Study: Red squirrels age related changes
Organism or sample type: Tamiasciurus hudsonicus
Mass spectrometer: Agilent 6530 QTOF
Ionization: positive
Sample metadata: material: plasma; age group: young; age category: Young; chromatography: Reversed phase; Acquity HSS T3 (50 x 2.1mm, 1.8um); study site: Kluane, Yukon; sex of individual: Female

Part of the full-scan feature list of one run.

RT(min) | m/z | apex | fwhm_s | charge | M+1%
23.33 | 407.319 | 3.3e3 | 4 | - | -
23.33 | 896.752 | 3.1e3 | 9 | - | -
23.33 | 801.593 | 3.1e3 | 5 | - | -
23.33 | 429.288 | 2.5e3 | 4 | - | -
23.34 | 875.757 | 7.6e3 | 6 | - | -
23.34 | 527.341 | 6.9e3 | 3 | - | -
23.34 | 801.583 | 3.7e3 | 8 | - | -
23.34 | 625.415 | 2.6e3 | 4 | - | -
23.35 | 345.279 | 1.6e4 | 3 | 1 | 26
23.35 | 192.117 | 4.3e3 | 3 | - | -
23.35 | 522.361 | 3.1e3 | 14 | - | -
23.35 | 730.482 | 3.0e3 | 3 | 2 | 72
23.36 | 628.432 | 8.2e3 | 4 | 1 | 39
23.36 | 794.536 | 6.5e3 | 8 | 1 | 42
23.36 | 708.464 | 4.3e3 | 5 | 2 | 69
23.36 | 589.448 | 3.6e3 | 10 | 1 | 54
23.36 | 811.670 | 2.9e3 | 9 | - | -
23.36 | 363.309 | 2.8e3 | 3 | - | -
23.36 | 478.331 | 2.8e3 | 2 | - | -
23.36 | 479.970 | 2.7e3 | 2 | - | -
23.36 | 146.957 | 2.7e3 | 11 | - | -
23.36 | 506.368 | 2.6e3 | 10 | - | -
23.36 | 613.444 | 1.7e4 | 6 | - | -
23.36 | 838.559 | 1.5e4 | 8 | 1 | 58
23.36 | 180.117 | 1.1e4 | 4 | 2 | 26
23.36 | 608.468 | 4.0e3 | 5 | - | -
23.36 | 322.702 | 3.9e3 | 4 | - | -
23.36 | 683.971 | 2.7e3 | 3 | 2 | 84
23.37 | 664.439 | 8.7e3 | 4 | 2 | 68
23.37 | 686.450 | 6.5e3 | 4 | 2 | 60
23.37 | 661.959 | 3.7e3 | 3 | 2 | 82
23.37 | 641.424 | 3.6e3 | 4 | - | -
23.37 | 615.447 | 3.1e3 | 4 | - | -
23.37 | 643.288 | 2.6e3 | 13 | - | -
23.38 | 642.425 | 1.2e4 | 3 | 2 | 66
23.38 | 427.765 | 7.5e3 | 6 | 2 | 63
23.38 | 639.945 | 4.5e3 | 3 | 2 | 77
23.39 | 620.412 | 1.4e4 | 3 | 2 | 70
23.39 | 431.352 | 1.0e4 | 19 | 1 | 38
23.39 | 802.593 | 7.1e3 | 3 | 1 | 48
